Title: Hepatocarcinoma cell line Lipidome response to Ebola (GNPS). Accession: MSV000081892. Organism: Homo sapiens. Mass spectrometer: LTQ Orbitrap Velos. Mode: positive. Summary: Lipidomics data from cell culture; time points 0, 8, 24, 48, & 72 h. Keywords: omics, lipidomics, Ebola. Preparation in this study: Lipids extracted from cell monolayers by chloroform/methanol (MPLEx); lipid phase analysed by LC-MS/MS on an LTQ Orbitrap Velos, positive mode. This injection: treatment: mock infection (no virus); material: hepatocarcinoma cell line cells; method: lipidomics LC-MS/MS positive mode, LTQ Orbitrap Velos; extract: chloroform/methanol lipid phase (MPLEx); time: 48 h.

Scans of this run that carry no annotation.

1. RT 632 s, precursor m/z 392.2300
strong (>30%): 149.0697 357.2985 373.3655 374.3437 375.3178
medium (5-30%): 97.0535 99.0541 109.1306 113.1049 115.1505 121.1219 123.0986 143.1524 150.0563 157.0060 167.0744 169.1642 171.1357 262.2617 279.2769 280.2846 304.2697 315.2271 329.2565 332.3485 334.1760 346.3457 356.2161

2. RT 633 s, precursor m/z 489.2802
strong (>30%): 471.3437 472.3431
medium (5-30%): 317.1653 327.2539 359.1906 377.1919 401.3822 403.3507 427.4287 429.2296 431.3242 433.4476 445.2242 453.4309 454.3159 470.3749 480.8581
weak (<5%): 227.2422 265.2393 270.7769 283.0710 341.2827 345.2231 361.2941 373.2871 389.2104 430.0074 461.1550

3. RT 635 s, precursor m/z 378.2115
strong (>30%): 97.0394 99.0987 101.0865 111.1328 113.0848 115.0920 123.1114 157.0652 248.2291 360.2760 361.2486
medium (5-30%): 85.1070 93.1111 109.1502 125.1121 137.1795 141.1208 142.1271 153.1842 159.1108 246.9828 303.3529 318.2699 319.3376 330.0075 331.9642 343.2648 350.1087

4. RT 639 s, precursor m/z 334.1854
strong (>30%): 316.2671 317.1809
medium (5-30%): 99.1239 101.0813 111.0310 123.1473 131.1418 149.1422 157.0483 167.1841 169.1191 171.1321 204.2616 267.2311 271.3160 274.2056 288.2592 299.1941
weak (<5%): 117.0351 119.1164 135.1519 155.1204 183.1443 241.1894 257.2392 275.2490 290.1553 306.3493

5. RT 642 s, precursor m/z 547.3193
strong (>30%): 529.4102 530.3676
medium (5-30%): 237.2847 311.3597 403.3379 417.3089 453.3079 459.2941 471.3552 485.3900 487.2880 489.2924 503.2749 511.4033 528.5338
weak (<5%): 181.1776 184.0233 255.2537 302.2551 305.3020 357.2252 361.1087 362.2040 433.3844 473.2691 488.3038 501.3896 512.3844

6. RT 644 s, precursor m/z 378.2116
strong (>30%): 98.9982 101.1046 111.1347 113.1303 123.0476 248.2324 318.2997 343.2675 359.4170 360.3204 361.1707
medium (5-30%): 83.1151 85.0742 89.1128 135.0478 137.1657 141.1020 142.0760 151.1448 155.0304 165.1823 171.2154 268.2120 290.2136 311.2927 331.2599 332.3294 342.3513

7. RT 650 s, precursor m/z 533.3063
strong (>30%): 515.3323
medium (5-30%): 123.1588 269.1682 343.1486 345.1994 403.3536 445.1616 459.3731 471.4947 473.3564 475.3162 477.3155 487.4803 497.4583 498.4044 516.3969 524.8514
weak (<5%): 235.2877 301.2693 347.1602 361.2758 363.2414 413.2785 419.4245 431.4397 433.3459 457.3310 489.2984

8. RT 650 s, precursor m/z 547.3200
strong (>30%): 95.0854 96.8611 97.0643 97.1004 99.0439 109.1010 113.0595 121.1011 123.0410 123.0799 123.1168 133.0858 135.0733 135.1167 137.1319 139.0748 149.0957 149.1324 157.0855 181.0843 195.0998 237.2215 255.1178 286.9743
medium (5-30%): 92.8873 449.6957 458.7109

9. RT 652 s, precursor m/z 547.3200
strong (>30%): 529.4491 530.3469
medium (5-30%): 311.3180 417.1982 443.2934 459.3221 485.5280 487.2782 489.3466 501.4245 511.5679 512.4481 528.6809
weak (<5%): 245.1533 319.2632 328.2735 343.2629 347.2002 359.1941 361.3174 391.2063 401.4617 403.3450 416.3756 471.4077 473.4848 486.4482 503.2794

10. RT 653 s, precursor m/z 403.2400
strong (>30%): 283.2997 329.1255 385.3416 386.2688
medium (5-30%): 191.2282 197.1100 201.1068 211.1960 216.8476 247.2608 255.1146 263.2316 271.1831 273.2159 275.2940 284.2715 289.1695 291.3257 311.2870 313.3686 326.3831 343.2002 345.2129 347.2922 357.3753 359.2358 361.1095 367.4411

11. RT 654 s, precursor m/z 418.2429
strong (>30%): 97.0647 109.1009 123.0804 149.1329 179.0949 183.8008 331.1802 363.1628 401.3058 412.4482
medium (5-30%): 104.9382 191.9959 238.0101 266.8241 359.1808 361.2289 401.2011 401.2632

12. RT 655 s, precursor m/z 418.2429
strong (>30%): 401.2618 402.2001
medium (5-30%): 123.1301 275.2130 293.0997 319.1280 331.4019 357.3339 359.2816 361.2397 363.2202 373.3542 375.2906 377.2876 383.2444 384.1700
weak (<5%): 195.1782 249.2701 251.2341 273.2809 291.2849 303.1650 305.1494 307.1401 317.1669 337.2034 345.2909 347.3711

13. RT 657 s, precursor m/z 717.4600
strong (>30%): 644.3117 700.3569
medium (5-30%): 191.1213 532.1393
weak (<5%): 410.1821 466.2569 508.2643 587.6367 588.3231

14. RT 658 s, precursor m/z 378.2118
strong (>30%): 97.0798 99.0732 101.1176 113.0483 115.0838 141.0755 360.2563 361.1931
medium (5-30%): 109.1221 111.1513 113.8527 123.1473 137.0588 157.1256 158.9248 195.1025 223.1474 248.2310 262.0494 287.2384 289.3300 318.0573 331.0351 332.2721 336.2895 342.6500 343.3065 359.3986

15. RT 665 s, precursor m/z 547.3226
strong (>30%): 529.4548 530.4645
medium (5-30%): 237.2421 359.3295 417.1707 447.3614 459.4630 471.3881 473.4500 485.5104 487.2797 488.3705 489.3215 501.2600 503.4018 511.4177 512.4240 528.5031
weak (<5%): 177.1461 209.1006 263.1454 289.0454 303.1828 311.3751 357.2631 431.3585 510.6633 538.7062

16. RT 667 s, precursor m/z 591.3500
strong (>30%): 531.3275 573.4127 574.3625
medium (5-30%): 255.1751 391.2648 401.2365 403.2350 405.2773 417.3623 449.3253 461.2485 477.3562 497.3609 503.4134 515.2501 517.3997 529.4297 530.4871 533.3818 547.4544 555.4600 556.5540 572.6003
weak (<5%): 313.2579 347.3265 447.2957 489.3291 545.5657

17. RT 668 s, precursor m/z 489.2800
strong (>30%): 471.3709
medium (5-30%): 123.0889 137.1179 181.2063 273.1114 283.1830 317.2088 319.2544 330.2989 335.2772 346.1198 359.2908 377.3124 401.1922 412.4001 415.2308 429.3715 431.4126 433.3038 443.4515 445.3664 453.3488 454.3347 461.3795 470.4951 472.3585 480.8933
weak (<5%): 255.1748

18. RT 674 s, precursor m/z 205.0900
strong (>30%): 149.0680 187.1281
medium (5-30%): 123.1434 161.1749
weak (<5%): 105.0905 107.1373 133.1201 137.0512 164.0577 182.0790

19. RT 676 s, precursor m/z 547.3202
strong (>30%): 529.3969 530.3782
medium (5-30%): 311.2165 319.1661 361.1368 417.3114 443.3256 459.1698 485.4918 487.3022 489.4159 501.4738 503.2486 511.4712 512.4293 528.5046
weak (<5%): 223.1254 341.1399 357.2100 359.1893 371.0536 374.2514 389.3070 391.2996 415.2172 447.3126 471.2755 488.6603

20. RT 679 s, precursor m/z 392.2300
strong (>30%): 113.1151 149.0154 150.1781 167.0301 279.1802 280.1889 374.3599 375.3095
medium (5-30%): 97.0366 99.1215 109.1029 111.0890 114.1321 123.0023 131.1733 157.1277 168.1237 262.1937 329.2561 331.7489 332.3865 333.1644 334.2053 341.1938 348.0328 355.6540 357.2679 373.3855

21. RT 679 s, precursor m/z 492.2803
strong (>30%): 362.1765 473.4719 474.4231 475.3000
medium (5-30%): 113.0288 121.0686 123.1458 127.1315 130.9887 139.1541 155.1870 157.0725 171.1491 195.2289 248.1960 319.2910 404.4410 418.4332 425.3967 429.4705 431.6836 432.3589 433.5054 434.4461 445.5350 455.4802 457.3683 483.1793

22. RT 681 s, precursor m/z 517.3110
strong (>30%): 387.2637 499.3951 500.3858
medium (5-30%): 123.1149 181.1047 197.1524 255.1442 257.1222 269.0921 271.1401 285.2311 300.2273 311.2146 313.2202 327.2107 329.1369 385.3102 399.2854 417.2940 429.3294 455.3994 457.1455 459.2343 471.1379 473.1940 481.3471 482.3400 498.7863

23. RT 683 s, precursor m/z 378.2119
strong (>30%): 97.1112 99.0944 111.0905 115.0206 123.1100 157.0831 248.2331 318.3682 359.3702 360.3859 361.3694
medium (5-30%): 109.1140 113.1010 125.1585 139.0780 142.1083 153.1483 154.9683 159.0836 173.1879 231.2280 233.0789 237.1990 290.3477 336.3160 342.0613 343.3029 350.3822

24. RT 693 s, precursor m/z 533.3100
strong (>30%): 515.4172 516.3328 524.8552
medium (5-30%): 151.0244 321.2551 343.3344 347.2904 361.2005 375.2680 403.2458 413.3333 415.2425 419.3155 444.4879 445.3548 457.3235 459.2769 471.3794 472.7547 473.4108 475.3625 487.3909 489.4363 497.3773 498.3252 514.5150
weak (<5%): 267.0858 271.1203

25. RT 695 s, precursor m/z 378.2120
strong (>30%): 97.0784 99.0494 111.0673 113.1114 123.1019 141.0894 157.1781 248.0757 360.3254 361.2649
medium (5-30%): 101.0123 115.1457 125.1167 135.1762 138.0459 142.0872 149.1186 169.1506 222.2199 235.1445 262.0793 290.2585 317.1811 318.0684 332.3343 342.3154 343.1401 359.3823

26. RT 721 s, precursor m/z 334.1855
strong (>30%): 169.1385 316.2197 317.1853
medium (5-30%): 97.0582 99.1224 101.1146 109.0980 113.0761 123.1362 125.1038 131.0733 149.1779 157.0965 167.1871 171.1607 180.9752 192.2040 204.1099 206.1208 246.2179 251.2733 257.2455 271.2052 274.1893 283.0576 288.1287 298.2999 299.2029

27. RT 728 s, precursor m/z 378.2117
strong (>30%): 115.1573 359.3719 360.3236 361.2281
medium (5-30%): 85.0729 93.1256 113.1232 123.1520 125.1206 137.1398 139.0948 141.1479 155.2012 157.0928 171.1579 195.1543 213.0814 231.2821 248.1776 273.3218 276.2829 318.2802 319.1915 320.2948 334.2484 342.6744 343.3121 350.3154

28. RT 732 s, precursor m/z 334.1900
strong (>30%): 97.1174 316.2325 317.1798
medium (5-30%): 85.1087 101.0783 109.1389 111.1384 113.0515 115.1011 123.1243 127.1551 139.0443 141.1593 149.1099 157.1970 167.1195 169.1707 215.1739 257.0336 267.2768 271.0722 274.2390 288.1574 299.2617 306.2897
weak (<5%): 204.2021 247.2721 276.3009

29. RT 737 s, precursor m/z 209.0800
strong (>30%): 149.0354 167.0174 191.0289
weak (<5%): 83.0647 109.0921 113.1252 121.1439 135.1732 137.1369 149.8686 151.1297 153.1929 163.2101 165.2106 181.1890

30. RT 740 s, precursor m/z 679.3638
strong (>30%): 621.4044
medium (5-30%): 549.2715 619.4736 622.4453 661.5368 662.5580 663.6506
weak (<5%): 184.1745 321.1192 377.2354 379.3195 405.3403 435.3703 451.3598 491.2854 493.2849 505.2996 521.4581 551.3136 565.3986 575.5333 591.4631 593.4477 605.4058 620.6120 623.4002 639.4728 660.6168

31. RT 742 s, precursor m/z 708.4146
strong (>30%): 621.4901
medium (5-30%): 305.2839 307.2626 451.5147 454.4135 474.3148 504.4644 508.4974 520.2567 522.2505 578.6163 590.2281 593.6029 620.8680 622.4283 623.3050 648.5212 673.6212 690.4826 691.4423
weak (<5%): 149.1513 207.1882 367.4287 466.7619 483.5515 506.4236 650.3643 675.5700

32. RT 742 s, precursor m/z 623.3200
strong (>30%): 433.1549 434.1579 623.3177
medium (5-30%): 147.1172 148.1205 244.9978 295.1099 377.0921 378.0956 435.1604
weak (<5%): 189.1641 190.1675 223.0524 239.0474 246.0016 279.1149 296.1134 321.0292 322.0325 510.1905 566.2513

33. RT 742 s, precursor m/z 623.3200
strong (>30%): 433.2497 434.1997 510.2409 566.3328 567.2539
medium (5-30%): 215.2595 241.2925 242.2932 271.2906 272.2755 279.1394 280.1989 335.2378 336.2460 377.1403 378.1304 435.1547 454.1881 509.2535 511.2136 565.5875
weak (<5%): 216.2693 223.1545 295.1503 321.0709 351.2321 352.2522 453.2001

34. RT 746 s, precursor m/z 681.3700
strong (>30%): 621.3668 622.3737
medium (5-30%): 277.1345 437.4205 451.2751 523.3156 551.4250 579.6827 607.6603 623.0218 624.9232 639.5465 663.4496
weak (<5%): 179.9192 259.2582 365.2753 366.3019 377.2628 435.4487 456.3072 477.3801 500.4241 519.2975 521.5475 566.5388 593.5114 625.5268 664.4789

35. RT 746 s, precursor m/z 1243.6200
strong (>30%): 621.4836 622.3669 623.4275
weak (<5%): 433.3051 434.3104 449.3054 509.2399 510.3391 511.1621 564.0382 565.5162 566.2979 624.2053 783.7001 797.6695 873.8882 890.7148 947.7113 1054.8501 1057.8152 1181.4840 1209.1602

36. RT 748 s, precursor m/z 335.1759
strong (>30%): 243.1970 271.2244 279.2402
medium (5-30%): 205.1146 213.1664 215.2266 223.0681 277.2345 281.2073 317.2720
weak (<5%): 159.1094 193.1499 231.2378 235.1177 247.2943 249.1497 251.2094 253.2583 255.3209 261.2010 269.2991 273.2635 275.3190 283.1013 289.2808 295.2560 299.3309 305.2758

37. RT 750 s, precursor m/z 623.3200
strong (>30%): 433.1546 434.1577 623.3176
medium (5-30%): 147.1171 244.9977 377.0917 378.0956 435.1605
weak (<5%): 148.1205 189.1642 190.1673 223.0522 239.0472 280.1179 295.1096 296.1133 321.0295 510.1878 566.2514

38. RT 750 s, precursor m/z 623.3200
strong (>30%): 433.2523 434.2139 510.2764 511.2918 566.3497 567.3337
medium (5-30%): 215.1250 223.1281 241.2859 242.2203 271.2877 272.2485 273.2555 279.1789 280.1541 295.1673 321.1660 335.2237 336.2152 337.3114 352.2359 377.1320 378.2224 435.1937 453.2842 454.2830 509.2887 565.3230

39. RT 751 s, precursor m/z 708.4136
strong (>30%): 621.4515
medium (5-30%): 155.1262 169.1827 184.1718 209.0833 296.2555 320.3191 349.6587 387.1904 411.4172 484.3851 565.5229 573.5137 610.3320 614.2161 616.2143 622.5692 633.7853 664.0336 673.5610 689.4147 690.6614
weak (<5%): 347.2628 449.3901 452.1779 454.1415 539.4922 650.5925

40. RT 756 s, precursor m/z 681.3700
strong (>30%): 184.0744 323.1474 551.2258 593.3625 621.4368 622.4464 623.4008 662.6062 663.5067 664.4778
medium (5-30%): 262.2579 279.2927 377.3312 379.3405 395.3561 409.2944 421.2417 437.2478 451.3901 491.2837 493.2498 495.3584 500.5681 507.1663 509.3731 567.3699 607.4725 625.2984

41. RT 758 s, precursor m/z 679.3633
strong (>30%): 184.0433 549.4092 661.5151 662.5631
medium (5-30%): 185.1147 335.2065 359.2750 365.4138 393.4287 403.0569 435.4675 473.2796 489.4051 538.5107 561.4417 573.4792 577.5089 585.5716 591.4698 605.5581 618.1248 619.3943 621.4433 623.4221 643.3721 644.4247
weak (<5%): 433.4665 505.2449

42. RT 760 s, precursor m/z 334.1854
strong (>30%): 97.0426 316.1607 317.1676
medium (5-30%): 99.1279 109.1250 111.0680 143.0936 149.0245 153.1894 157.1007 169.1984 171.1468 179.1757 183.1258 204.1875 206.1439 229.1795 235.9254 243.1234 250.2382 257.2288 260.2242 271.1264 274.1753 281.1921 291.0590 299.3296 325.1680

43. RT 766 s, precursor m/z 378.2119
strong (>30%): 99.1251 113.0999 115.1380 123.1354 141.1448 157.1308 248.1969 360.4091 361.2153
medium (5-30%): 97.1296 101.1005 124.1388 125.1697 127.1342 137.1615 151.1771 153.0533 204.2577 206.2328 229.1881 311.2976 314.2260 321.1232 327.3709 332.3685 342.3951 343.2515 359.3807

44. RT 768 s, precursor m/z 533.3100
strong (>30%): 473.3483 515.4482 524.7778
medium (5-30%): 123.1449 137.1371 255.1682 311.2283 328.2221 329.2200 343.2451 345.3110 387.0978 391.1844 403.2837 413.2025 439.2919 445.3451 459.4755 475.4469 487.5337 489.4488 491.2297 497.4715 498.2765 502.8102 514.5092 516.3826 525.4116

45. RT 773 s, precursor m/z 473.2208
strong (>30%): 361.1926 417.1589 417.2553 473.2216
medium (5-30%): 117.0100 147.0208 165.0311 229.0030 305.0345 305.1294 361.0956
weak (<5%): 123.0417 123.0805 137.0555 147.1171 159.0204 195.1004 209.0813 210.9924 215.0823 255.1195 267.1202 387.1479

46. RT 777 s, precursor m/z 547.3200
strong (>30%): 237.2114 529.4526 530.3847
medium (5-30%): 121.1207 123.1180 135.1403 149.1634 177.2238 191.1450 293.2130 311.2329 321.3592 343.3453 403.2685 417.3438 459.3329 472.3830 473.4515 487.3901 488.7872 489.4477 501.5355 503.3718 511.5430 512.3445 528.5067
weak (<5%): 471.0693 539.0405

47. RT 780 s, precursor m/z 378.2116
strong (>30%): 97.1188 99.0693 111.1421 113.0978 157.1418 360.2347 361.2358
medium (5-30%): 95.1055 101.1206 107.1420 109.1015 121.0848 123.1074 125.1223 137.1226 142.1527 159.1974 195.1717 231.1689 248.1678 262.2979 304.3530 317.1939 318.2481 319.3909 342.2891 343.1678 359.1345

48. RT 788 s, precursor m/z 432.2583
strong (>30%): 415.3227 416.2444
medium (5-30%): 123.1407 275.2063 289.2684 293.1984 303.2513 345.0956 359.3509 361.2698 369.2192 373.2242 375.3394 377.0925 387.2937 397.2371 414.4504
weak (<5%): 109.0085 113.1137 141.1664 249.1958 307.2586 312.1807 371.3481 389.3064 398.2353 405.2242 424.8627

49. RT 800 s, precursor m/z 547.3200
strong (>30%): 311.2713 339.2881 529.4106
medium (5-30%): 121.0494 135.1299 149.1041 209.1441 219.2504 237.2545 265.2414 417.2754 473.4373 487.4588 511.4561 528.5654 530.3760
weak (<5%): 123.1180 137.0436 191.2033 263.1825 309.3138 321.2657 433.2951 459.3156 489.4361 501.4749 503.4252 512.3918

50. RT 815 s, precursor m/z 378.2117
strong (>30%): 97.1066 99.1048 113.0660 115.1450 123.0995 141.0887 157.1266 248.2198 343.2820 359.2361 361.2863
medium (5-30%): 101.1250 125.1574 137.0642 139.1345 142.1830 151.1577 155.1485 171.2118 180.9683 195.1754 203.1911 215.1868 231.1978 290.2772 318.3304 334.1761 342.2520

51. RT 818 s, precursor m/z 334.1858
strong (>30%): 101.0916 316.2547 317.2453
medium (5-30%): 99.1323 109.1066 111.1126 123.1538 125.1041 127.1242 131.1580 141.0239 149.1245 157.1299 167.1846 169.1608 171.1522 203.8544 206.2058 215.1714 221.1491 238.1709 243.2532 246.1934 249.1992 274.1706 283.3126 289.2565 299.3209
